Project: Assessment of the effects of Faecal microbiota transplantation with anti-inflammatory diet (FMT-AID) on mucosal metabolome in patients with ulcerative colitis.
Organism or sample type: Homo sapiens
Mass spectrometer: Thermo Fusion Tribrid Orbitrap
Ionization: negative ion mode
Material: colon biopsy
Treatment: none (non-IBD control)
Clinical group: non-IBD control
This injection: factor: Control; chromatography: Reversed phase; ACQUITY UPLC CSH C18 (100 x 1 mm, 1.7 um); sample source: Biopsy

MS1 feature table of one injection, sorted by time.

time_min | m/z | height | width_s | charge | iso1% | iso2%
8.57 | 269.151 | 1.6e4 | 9 | - | - | -
8.57 | 216.124 | 1.6e4 | 7 | - | - | -
8.57 | 207.967 | 1.4e4 | 150 | - | - | -
8.60 | 116.931 | 3.7e4 | 37 | - | - | -
8.60 | 376.234 | 3.3e4 | 9 | - | - | -
8.60 | 187.134 | 2.8e4 | 9 | - | - | -
8.60 | 322.114 | 2.5e4 | 191 | - | - | -
8.60 | 255.124 | 2.3e4 | 45 | - | - | -
8.60 | 254.013 | 1.8e4 | 68 | - | - | -
8.62 | 243.043 | 4.1e4 | 7 | - | - | -
8.62 | 182.046 | 4.1e4 | 21 | - | - | -
8.62 | 162.056 | 4.0e4 | 5 | - | - | -
8.62 | 289.166 | 2.7e4 | 7 | - | - | -
8.62 | 295.119 | 1.7e4 | 10 | - | - | -
8.65 | 343.003 | 9.5e4 | 89 | - | - | -
8.65 | 231.160 | 3.8e4 | 10 | - | - | -
8.65 | 286.095 | 3.7e4 | 10 | - | - | -
8.65 | 317.151 | 3.4e4 | 19 | - | - | -
8.65 | 469.210 | 3.1e4 | 7 | - | - | -
8.65 | 177.055 | 2.8e4 | 7 | - | - | -
8.65 | 706.306 | 2.7e4 | 10 | - | - | -
8.65 | 225.113 | 2.5e4 | 19 | - | - | -
8.65 | 434.176 | 2.4e4 | 9 | - | - | -
8.65 | 275.150 | 2.4e4 | 7 | - | - | -
8.65 | 814.386 | 1.7e4 | 10 | - | - | -
8.65 | 453.683 | 1.3e4 | 14 | - | - | -
8.65 | 267.124 | 1.3e4 | 50 | - | - | -
8.68 | 118.927 | 9.0e4 | 257 | - | - | -
8.68 | 360.239 | 5.9e4 | 9 | - | - | -
8.68 | 347.035 | 5.0e4 | 75 | - | - | -
8.68 | 558.279 | 1.6e4 | 10 | - | - | -
8.71 | 199.097 | 8.5e4 | 12 | - | - | -
8.71 | 319.166 | 4.9e4 | 14 | - | - | -
8.71 | 185.082 | 4.8e4 | 73 | - | - | -
8.71 | 452.150 | 4.8e4 | 17 | 1 | 23 | -
8.71 | 260.916 | 4.0e4 | 257 | - | - | -
8.71 | 273.135 | 2.0e4 | 24 | - | - | -
8.71 | 694.370 | 1.9e4 | 7 | - | - | -
8.71 | 108.022 | 1.3e4 | 37 | - | - | -
8.74 | 222.002 | 5.7e4 | 31 | - | - | -
8.74 | 155.071 | 2.3e4 | 17 | - | - | -
8.74 | 251.129 | 1.9e4 | 12 | - | - | -
8.74 | 207.030 | 1.7e4 | 43 | - | - | -
8.74 | 301.120 | 1.5e4 | 10 | - | - | -
8.74 | 281.103 | 1.4e4 | 19 | - | - | -
8.77 | 140.986 | 7.7e4 | 216 | - | - | -
8.77 | 146.923 | 5.5e4 | 7 | - | - | -
8.77 | 671.309 | 3.7e4 | 9 | 1 | 34 | -
8.77 | 223.028 | 2.6e4 | 10 | - | - | -
8.77 | 329.115 | 2.0e4 | 10 | - | - | -
8.77 | 93.034 | 1.9e4 | 30 | - | - | -
8.77 | 344.007 | 1.9e4 | 71 | - | - | -
8.77 | 239.092 | 1.7e4 | 30 | - | - | -
8.80 | 152.035 | 1.5e5 | 9 | - | - | -
8.80 | 258.171 | 1.0e5 | 7 | - | - | -
8.80 | 178.051 | 8.2e4 | 12 | - | - | -
8.80 | 194.046 | 5.6e4 | 47 | - | - | -
8.80 | 227.090 | 5.0e4 | 5 | - | - | -
8.80 | 180.030 | 4.3e4 | 98 | - | - | -
8.80 | 436.284 | 3.7e4 | 71 | - | - | -
8.80 | 134.061 | 3.0e4 | 14 | - | - | -
8.80 | 306.919 | 2.4e4 | 73 | - | - | -
8.80 | 205.012 | 2.4e4 | 30 | - | - | -
8.80 | 148.939 | 2.4e4 | 264 | - | - | -
8.80 | 452.923 | 1.9e4 | 54 | - | - | -
8.80 | 219.947 | 1.4e4 | 30 | - | - | -
8.83 | 313.120 | 2.0e5 | 7 | 1 | 18 | -
8.83 | 241.012 | 3.2e4 | 249 | - | - | -
8.83 | 238.932 | 2.9e4 | 193 | - | - | -
8.86 | 395.163 | 1.7e5 | 7 | - | - | -
8.86 | 384.936 | 3.6e4 | 68 | - | - | -
8.86 | 269.103 | 2.8e4 | 16 | - | - | -
8.86 | 115.918 | 2.8e4 | 14 | - | - | -
8.86 | 135.045 | 1.3e4 | 52 | - | - | -
8.88 | 223.096 | 6.7e4 | 7 | - | - | -
8.88 | 345.019 | 3.9e4 | 87 | - | - | -
8.88 | 198.931 | 3.1e4 | 56 | - | - | -
8.88 | 289.156 | 2.8e4 | 9 | - | - | -
8.88 | 207.012 | 2.4e4 | 66 | - | - | -
8.88 | 387.239 | 2.2e4 | 7 | - | - | -
8.88 | 185.911 | 1.6e4 | 45 | - | - | -
8.88 | 243.160 | 1.3e4 | 31 | - | - | -
8.91 | 192.929 | 1.2e5 | 278 | - | - | -
8.91 | 293.161 | 7.2e4 | 10 | - | - | -
8.91 | 257.166 | 5.8e4 | 10 | - | - | -
8.91 | 265.108 | 4.0e4 | 7 | - | - | -
8.91 | 328.904 | 3.6e4 | 195 | - | - | -
8.91 | 244.002 | 3.4e4 | 7 | - | - | -
8.91 | 191.919 | 3.3e4 | 45 | - | - | -
8.91 | 379.188 | 2.8e4 | 10 | - | - | -
8.91 | 259.155 | 2.5e4 | 9 | - | - | -
8.91 | 257.049 | 1.9e4 | 57 | - | - | -
8.91 | 301.156 | 1.7e4 | 7 | - | - | -
8.91 | 344.158 | 1.4e4 | 33 | - | - | -
8.91 | 333.938 | 1.4e4 | 71 | - | - | -
8.94 | 163.040 | 2.9e5 | 100 | 1 | 10 | -
8.94 | 345.156 | 8.7e4 | 21 | 1 | 23 | -
8.94 | 185.118 | 5.6e4 | 28 | - | - | -
8.94 | 251.092 | 2.4e4 | 24 | - | - | -
8.94 | 237.077 | 1.6e4 | 17 | - | - | -
